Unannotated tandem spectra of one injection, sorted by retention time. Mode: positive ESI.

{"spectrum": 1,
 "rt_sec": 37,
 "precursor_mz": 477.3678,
 "mz": [100.1125, 294.1889, 303.1928, 376.2505, 376.2712, 377.2623, 378.2677, 379.3363, 417.1480, 477.3694],
 "y": [41, 27, 22, 38, 65, 199, 444, 18, 23, 999]}

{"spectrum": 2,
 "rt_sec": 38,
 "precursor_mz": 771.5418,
 "mz": [376.2600, 377.2625, 378.2667, 379.2704, 393.2888, 394.2911, 395.2911, 395.3146, 396.2961, 754.5142, 771.5517],
 "y": [364, 999, 817, 336, 264, 469, 341, 66, 180, 136, 320]}

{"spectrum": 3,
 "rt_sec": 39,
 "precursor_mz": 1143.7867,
 "mz": [376.2611, 393.2875, 751.5139, 768.5385, 1143.7909],
 "y": [595, 999, 295, 762, 173]}

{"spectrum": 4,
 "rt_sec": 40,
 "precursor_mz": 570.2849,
 "mz": [116.9679, 195.0364, 570.2838],
 "y": [105, 869, 999]}

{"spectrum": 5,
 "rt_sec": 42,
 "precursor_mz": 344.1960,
 "mz": [59.0634, 85.0301, 98.9854, 152.0574, 153.0704, 174.9914, 201.0537, 215.0286, 240.2337, 241.2352, 242.9890, 250.9972, 251.0407, 285.2121, 286.1420, 291.2294, 309.2400, 327.0787, 327.2112, 344.1966],
 "y": [399, 203, 50, 40, 42, 76, 107, 88, 257, 906, 45, 50, 74, 76, 238, 68, 54, 999, 63, 286]}

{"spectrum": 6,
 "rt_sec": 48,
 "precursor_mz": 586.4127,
 "mz": [59.0524, 87.0439, 116.9677, 117.0902, 175.1326, 185.1575, 195.0356, 199.1638, 199.1702, 203.1228, 233.1732, 261.1606, 319.2067, 349.2500, 374.2565, 377.2641, 392.1727, 392.2443, 405.9523, 407.3094, 465.9593, 526.0183, 533.3795, 551.3813, 568.3396, 569.3129, 569.3937, 586.4142],
 "y": [13, 38, 15, 18, 41, 19, 172, 14, 22, 15, 34, 17, 32, 21, 21, 18, 16, 28, 52, 13, 44, 22, 15, 42, 15, 15, 215, 999]}

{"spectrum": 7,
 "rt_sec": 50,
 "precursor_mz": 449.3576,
 "mz": [59.0620, 195.0369, 232.9909, 261.0005, 273.2675, 313.0558, 330.2086, 333.2637, 337.0225, 368.3137, 368.3516, 376.2377, 376.2631, 378.2854, 389.3480, 393.0847, 396.2999, 403.3706, 413.3109, 413.3460, 414.2856, 414.3068, 431.3190, 431.3562, 432.2890, 432.2974, 432.3246],
 "y": [152, 102, 56, 223, 45, 48, 66, 50, 454, 52, 52, 53, 53, 142, 132, 999, 284, 61, 74, 123, 56, 192, 176, 246, 82, 95, 508]}

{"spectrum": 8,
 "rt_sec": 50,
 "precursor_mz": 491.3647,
 "mz": [100.1128, 195.0421, 308.1931, 328.9053, 368.9920, 374.2452, 376.2527, 387.0036, 392.2502, 405.9485, 409.1740, 409.1953, 429.0435, 431.0050, 431.1325, 431.1730, 431.2725, 473.3752, 474.2857, 491.3612],
 "y": [80, 117, 100, 39, 89, 213, 72, 112, 852, 64, 72, 43, 44, 89, 140, 55, 37, 116, 128, 999]}

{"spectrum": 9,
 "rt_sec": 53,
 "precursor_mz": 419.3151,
 "mz": [59.0656, 71.0868, 85.0986, 127.1521, 149.0265, 195.0287, 274.2915, 298.9974, 314.9489, 314.9970, 320.2824, 337.2885, 359.1773, 359.1918, 373.3087, 383.2886, 401.2885, 401.3182, 401.3380, 402.2564, 419.3206],
 "y": [141, 20, 22, 27, 492, 66, 157, 82, 42, 168, 85, 174, 269, 314, 137, 139, 95, 142, 142, 379, 999]}

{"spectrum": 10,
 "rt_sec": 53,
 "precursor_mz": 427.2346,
 "mz": [59.0631, 100.1169, 232.9791, 232.9918, 233.0098, 344.9821, 391.3353, 409.2794, 409.3051, 427.2402],
 "y": [257, 23, 16, 25, 12, 49, 17, 11, 11, 999]}

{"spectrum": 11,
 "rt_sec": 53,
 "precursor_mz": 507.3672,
 "mz": [116.9640, 195.0383, 339.2610, 342.2547, 395.0970, 395.1181, 408.3344, 410.3399, 425.3795, 447.0326, 454.3463, 471.4054, 472.3573, 507.3680],
 "y": [166, 143, 519, 76, 122, 81, 495, 62, 169, 43, 131, 89, 133, 999]}

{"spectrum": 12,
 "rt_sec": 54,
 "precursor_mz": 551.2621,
 "mz": [59.0634, 368.9843, 429.0594, 429.0989, 431.0086, 431.1859, 431.2943, 452.3613, 454.3627, 469.4034, 471.3870, 491.1533, 497.3720, 516.3796, 533.3844, 534.3661, 534.4080, 551.2689],
 "y": [75, 67, 18, 12, 18, 24, 24, 31, 12, 119, 31, 19, 19, 83, 82, 78, 27, 999]}

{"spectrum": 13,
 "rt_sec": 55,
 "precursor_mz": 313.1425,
 "mz": [91.0562, 108.0986, 118.0860, 119.0884, 121.0350, 149.0222, 205.0845, 239.0715, 295.2243, 313.1426],
 "y": [803, 79, 83, 111, 168, 999, 431, 118, 175, 382]}

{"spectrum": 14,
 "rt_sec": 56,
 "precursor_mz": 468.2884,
 "mz": [89.0609, 100.1127, 124.9970, 133.0893, 147.1124, 177.1088, 184.0747, 283.1789, 331.1411, 387.3271, 405.3469, 405.3630, 414.3545, 415.3230, 427.1433, 432.3701, 433.3189, 433.3457, 450.3032, 450.3600, 451.1728, 451.3361, 451.3634],
 "y": [48, 100, 130, 113, 41, 45, 999, 72, 70, 216, 52, 52, 52, 339, 150, 142, 133, 124, 54, 54, 100, 82, 106]}

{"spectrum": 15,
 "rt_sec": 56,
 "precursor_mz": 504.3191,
 "mz": [89.0613, 133.0864, 239.1470, 383.9660, 407.3373, 424.3646, 443.9884, 487.2920, 504.3159],
 "y": [61, 71, 101, 74, 999, 850, 152, 44, 206]}

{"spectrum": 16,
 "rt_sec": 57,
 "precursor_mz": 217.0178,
 "mz": [98.9759, 102.0571, 118.0945, 143.0794, 157.0130, 158.0068, 199.1166, 217.0171],
 "y": [148, 10, 48, 26, 9, 111, 7, 999]}

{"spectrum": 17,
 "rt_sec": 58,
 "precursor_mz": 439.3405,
 "mz": [59.0649, 89.0736, 93.0667, 195.0424, 196.0437, 214.9652, 223.1694, 238.9838, 239.1464, 240.1496, 256.9652, 256.9920, 258.9402, 258.9516, 330.3016, 342.2653, 342.2758, 357.2369, 359.2286, 359.2404, 385.3014, 385.3305, 403.3126, 403.3325, 421.3272, 422.2046, 422.2168, 422.3540],
 "y": [172, 106, 108, 704, 78, 329, 167, 260, 650, 999, 789, 90, 90, 180, 102, 911, 467, 212, 425, 744, 550, 110, 169, 169, 805, 345, 115, 461]}

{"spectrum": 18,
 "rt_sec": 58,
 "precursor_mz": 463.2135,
 "mz": [59.0630, 88.0855, 89.0602, 111.0897, 195.0382, 284.1768, 302.1778, 364.3071, 371.0985, 376.2465, 376.2651, 381.3473, 399.3422, 403.1417, 427.3210, 463.2124],
 "y": [167, 51, 15, 20, 16, 13, 27, 7, 15, 30, 104, 15, 58, 31, 8, 999]}

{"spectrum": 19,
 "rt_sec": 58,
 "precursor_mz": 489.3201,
 "mz": [59.0655, 195.0405, 195.0495, 237.0803, 313.2274, 324.9971, 390.1424, 425.3452, 429.0102, 454.3393, 454.3639, 489.3209],
 "y": [60, 162, 72, 159, 137, 326, 102, 53, 657, 165, 83, 999]}

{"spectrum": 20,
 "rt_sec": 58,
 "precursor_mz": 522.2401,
 "mz": [260.9924, 337.0224, 393.0854, 449.1517, 466.1792, 505.2135, 522.2333],
 "y": [52, 120, 438, 999, 52, 70, 118]}

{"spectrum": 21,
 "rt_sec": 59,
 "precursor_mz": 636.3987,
 "mz": [481.1775, 539.4095, 556.4379, 636.3975],
 "y": [58, 275, 999, 42]}

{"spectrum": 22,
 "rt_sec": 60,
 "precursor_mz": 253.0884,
 "mz": [59.0632, 116.9681, 134.9791, 147.1192, 195.0361, 203.1774, 253.0885],
 "y": [387, 668, 70, 54, 999, 45, 109]}

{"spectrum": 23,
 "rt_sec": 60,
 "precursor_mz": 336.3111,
 "mz": [59.0650, 89.0563, 105.0710, 116.9742, 133.0887, 161.0963, 195.0365, 237.0896, 277.1747, 319.2144, 319.2755],
 "y": [142, 327, 47, 449, 160, 293, 999, 924, 77, 330, 494]}

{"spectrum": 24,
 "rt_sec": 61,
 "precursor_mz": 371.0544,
 "mz": [59.0624, 116.9659, 175.0178, 195.0372, 268.2634, 315.1350, 353.3346, 371.0528],
 "y": [80, 51, 45, 94, 999, 41, 90, 163]}

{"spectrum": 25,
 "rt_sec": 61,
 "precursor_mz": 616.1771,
 "mz": [89.0599, 115.0757, 133.0915, 185.1885, 459.2812, 498.1556, 536.3486, 556.2287, 557.1681, 581.3179, 599.3871, 599.4336, 599.4535, 616.1740],
 "y": [12, 7, 20, 20, 41, 46, 9, 9, 158, 6, 10, 95, 23, 999]}

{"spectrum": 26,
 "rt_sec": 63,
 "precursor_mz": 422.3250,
 "mz": [85.0300, 175.0149, 293.0284, 293.0457, 349.0979, 359.2917, 377.2743, 387.2804, 387.3185, 405.1611, 405.2874, 405.3300, 422.3257],
 "y": [43, 86, 72, 45, 495, 31, 38, 44, 48, 620, 33, 33, 999]}

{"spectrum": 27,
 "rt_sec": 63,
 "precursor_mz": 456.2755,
 "mz": [163.1409, 223.1717, 235.2105, 251.2058, 253.2192, 279.2323, 339.2910, 340.1905, 350.2154, 352.0772, 354.2096, 385.3257, 396.3152, 403.3235, 410.2698, 421.3281, 421.3459, 439.2692, 439.3487, 456.2755],
 "y": [30, 65, 30, 80, 55, 43, 22, 114, 22, 22, 22, 54, 24, 207, 539, 108, 57, 25, 181, 999]}

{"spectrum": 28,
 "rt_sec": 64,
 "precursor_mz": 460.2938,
 "mz": [89.0576, 133.0875, 195.1221, 363.3087, 380.3362, 389.3301, 460.2923],
 "y": [57, 60, 110, 999, 276, 57, 158]}

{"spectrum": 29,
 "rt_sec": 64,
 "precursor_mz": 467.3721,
 "mz": [195.0437, 201.1583, 204.9522, 263.2094, 273.2650, 347.1347, 347.1538, 385.2880, 389.3362, 389.3738, 395.3297, 403.3528, 403.3740, 407.1477, 407.1749, 413.3335, 413.3686, 426.2137, 431.3501, 431.3828, 449.3584, 467.3781],
 "y": [111, 50, 76, 115, 88, 99, 264, 70, 105, 140, 106, 445, 69, 179, 107, 461, 252, 110, 999, 184, 590, 649]}

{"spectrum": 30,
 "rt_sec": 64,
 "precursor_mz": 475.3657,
 "mz": [100.1129, 218.9332, 251.0478, 256.9663, 292.1930, 302.1789, 307.1026, 363.1745, 376.2574, 378.3222, 457.3706, 475.3657],
 "y": [78, 41, 44, 67, 36, 48, 55, 40, 825, 68, 60, 999]}

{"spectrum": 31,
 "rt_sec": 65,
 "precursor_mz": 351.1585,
 "mz": [187.0197, 193.0597, 203.0774, 221.0986, 231.0822, 231.0887, 232.9863, 259.0793, 276.1972, 277.0872, 294.2210, 334.2818],
 "y": [53, 517, 83, 174, 59, 133, 60, 403, 130, 999, 134, 214]}

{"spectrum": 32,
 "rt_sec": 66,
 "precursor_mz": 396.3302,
 "mz": [57.0721, 59.0622, 71.0880, 89.0580, 133.0874, 149.0233, 195.1216, 239.1516, 249.0739, 261.1483, 379.2141, 379.3058, 396.3271],
 "y": [57, 46, 58, 42, 87, 521, 45, 153, 49, 81, 219, 999, 694]}

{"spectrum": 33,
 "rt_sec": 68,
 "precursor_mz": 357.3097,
 "mz": [59.0624, 163.1244, 256.9636, 260.2591, 338.9669, 340.1879, 340.3520],
 "y": [999, 79, 66, 67, 152, 114, 228]}

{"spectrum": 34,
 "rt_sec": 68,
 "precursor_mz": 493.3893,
 "mz": [116.9652, 184.0691, 195.0338, 308.1127, 355.2790, 363.1617, 364.1609, 390.9623, 439.3588, 457.3479, 457.3750, 475.3684, 476.2984, 493.3859],
 "y": [101, 76, 383, 131, 70, 266, 69, 74, 78, 199, 194, 366, 563, 999]}

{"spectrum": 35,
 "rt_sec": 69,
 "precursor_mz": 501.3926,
 "mz": [195.0332, 226.2040, 360.2676, 381.1943, 430.3326, 501.3994],
 "y": [105, 339, 999, 441, 312, 409]}

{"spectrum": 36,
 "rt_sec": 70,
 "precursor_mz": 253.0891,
 "mz": [59.0627, 116.9674, 134.9775, 195.0360, 253.0887],
 "y": [369, 576, 56, 999, 119]}

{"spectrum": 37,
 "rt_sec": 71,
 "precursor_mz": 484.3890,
 "mz": [287.2353, 327.2001, 329.2405, 385.3466, 403.3599, 413.3448, 421.3674, 431.3542, 449.3627, 467.3696, 484.3822],
 "y": [54, 69, 44, 56, 342, 282, 163, 507, 343, 999, 965]}

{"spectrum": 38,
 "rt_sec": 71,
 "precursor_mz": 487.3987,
 "mz": [148.8918, 281.2468, 384.1083, 416.3640, 427.0395, 434.3441, 434.3643, 434.3853, 452.3409, 452.3784, 469.3338, 470.3647, 470.3984],
 "y": [52, 999, 167, 260, 352, 177, 399, 177, 90, 679, 276, 277, 92]}

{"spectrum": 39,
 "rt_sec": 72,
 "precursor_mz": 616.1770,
 "mz": [133.0859, 339.2899, 498.1576, 555.9490, 556.3289, 557.1218, 557.1633, 557.1944, 581.4028, 599.4219, 614.1686, 614.2209, 616.1750],
 "y": [6, 8, 13, 12, 17, 15, 139, 14, 6, 44, 13, 19, 999]}

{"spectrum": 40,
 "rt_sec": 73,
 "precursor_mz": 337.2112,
 "mz": [59.0625, 130.9001, 195.0376, 201.0504, 216.9533, 217.0288, 277.0139, 277.0295, 279.0970, 337.2095],
 "y": [999, 49, 50, 102, 93, 42, 46, 60, 527, 208]}

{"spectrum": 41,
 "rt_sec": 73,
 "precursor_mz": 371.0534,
 "mz": [59.0645, 116.9690, 129.0537, 134.9762, 184.8588, 195.0372, 226.2374, 268.2525, 268.2699, 268.9418, 268.9580, 277.6958, 295.0037, 371.0481],
 "y": [380, 436, 106, 81, 63, 999, 70, 57, 306, 287, 153, 156, 80, 697]}

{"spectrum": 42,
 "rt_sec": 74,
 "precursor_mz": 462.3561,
 "mz": [108.0864, 149.0949, 161.1317, 163.1484, 175.1311, 187.1492, 195.0307, 205.1601, 221.1483, 223.1633, 223.1829, 233.1740, 307.2929, 325.2532, 333.2126, 341.0181, 381.3168, 409.3063, 427.3167, 429.2010, 445.0994, 445.1396, 445.2393, 445.3018, 445.3243, 453.8301, 453.8557, 462.3539],
 "y": [28, 92, 147, 241, 72, 215, 38, 157, 41, 262, 82, 83, 48, 74, 100, 278, 107, 415, 254, 57, 115, 86, 58, 43, 591, 116, 29, 999]}

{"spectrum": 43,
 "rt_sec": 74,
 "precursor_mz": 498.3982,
 "mz": [57.0718, 59.0545, 71.0875, 89.0618, 117.0892, 173.1606, 177.1165, 185.0786, 344.9321, 349.2258, 372.9692, 399.2476, 399.2605, 417.3791, 463.1118, 463.3396, 480.0689, 481.3539, 481.3756, 498.3926],
 "y": [38, 38, 28, 31, 36, 88, 44, 23, 186, 31, 257, 195, 100, 102, 108, 36, 36, 165, 478, 999]}

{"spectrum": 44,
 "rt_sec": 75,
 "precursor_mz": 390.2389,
 "mz": [57.0717, 116.9671, 117.9723, 134.9761, 135.9830, 152.9844, 195.0345, 196.0383, 222.1248, 306.1843, 329.9644, 355.2378, 355.2617, 355.2897, 372.0502, 372.0654, 373.3040, 390.2375],
 "y": [62, 355, 106, 47, 58, 62, 555, 531, 75, 521, 40, 31, 52, 79, 160, 32, 86, 999]}

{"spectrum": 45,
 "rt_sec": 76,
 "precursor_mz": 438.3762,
 "mz": [89.0610, 100.1115, 127.1078, 133.0847, 135.1196, 143.1030, 195.1248, 223.1853, 239.1490, 262.0496, 343.3123, 361.2950, 375.3163, 375.3450, 385.3022, 385.3196, 403.2153, 403.2536, 403.3247, 421.2379, 421.3008, 421.3422, 438.3747],
 "y": [87, 40, 45, 336, 46, 35, 83, 44, 827, 64, 37, 38, 369, 57, 175, 39, 79, 129, 218, 81, 81, 494, 999]}

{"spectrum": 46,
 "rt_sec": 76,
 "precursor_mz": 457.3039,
 "mz": [59.0644, 59.0739, 88.0743, 198.9893, 232.9916, 250.9998, 279.2302, 293.0044, 314.9841, 338.9683, 396.9830],
 "y": [584, 214, 157, 236, 425, 132, 140, 477, 297, 103, 999]}

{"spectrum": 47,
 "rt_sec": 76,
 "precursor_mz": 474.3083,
 "mz": [116.9690, 133.0904, 134.9809, 195.0354, 195.1218, 196.0421, 280.0995, 305.2395, 323.2539, 377.3228, 394.3405, 403.3564, 421.3683, 439.3750, 457.3568, 457.3961, 474.3060],
 "y": [206, 194, 56, 838, 101, 385, 362, 308, 115, 999, 127, 97, 165, 202, 69, 69, 210]}

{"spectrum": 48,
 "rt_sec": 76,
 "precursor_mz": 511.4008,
 "mz": [232.9841, 328.2822, 335.2925, 390.9724, 458.3642, 458.3900, 475.3830, 476.3871, 494.3912],
 "y": [239, 151, 76, 999, 156, 357, 68, 673, 480]}

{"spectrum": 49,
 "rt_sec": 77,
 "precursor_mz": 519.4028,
 "mz": [123.1302, 131.0906, 184.0699, 185.0717, 256.9563, 355.2591, 375.2862, 398.9713, 422.3579, 439.3824, 439.3972, 459.0214, 459.1620, 459.2936, 460.2408, 519.4037],
 "y": [117, 182, 395, 144, 382, 100, 205, 106, 435, 999, 555, 227, 113, 454, 454, 362]}

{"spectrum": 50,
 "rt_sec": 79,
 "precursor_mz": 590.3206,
 "mz": [104.1090, 365.2646, 531.2518, 532.3887, 573.3721, 573.4017, 590.3151],
 "y": [55, 35, 471, 67, 24, 141, 999]}

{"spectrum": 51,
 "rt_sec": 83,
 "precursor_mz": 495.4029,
 "mz": [104.1070, 105.1240, 124.9995, 184.0734, 185.0714, 195.0396, 216.9452, 217.0174, 258.1170, 301.2811, 312.2609, 374.9446, 391.1612, 441.3586, 454.1671, 477.3241, 477.3992],
 "y": [278, 52, 106, 999, 199, 53, 56, 56, 41, 88, 168, 197, 50, 53, 54, 416, 109]}

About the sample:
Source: Homo sapiens
Study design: Plasma from patients with treatment-resistant depression undergoing electroconvulsive therapy was profiled by untargeted LC-MS. Samples were taken before the first ECT treatment and about 3 weeks later, before the tenth treatment, to look for biomarkers of treatment response.
Time: about 3 weeks, before tenth ECT
Material: blood plasma
Clinical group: treatment-resistant depression
Method: QTOF positive mode
Treatment: electroconvulsive therapy
Dataset: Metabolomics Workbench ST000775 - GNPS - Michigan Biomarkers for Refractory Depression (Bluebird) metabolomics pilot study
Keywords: Metabolomics Workbench, ST000775, MS analysis
Repository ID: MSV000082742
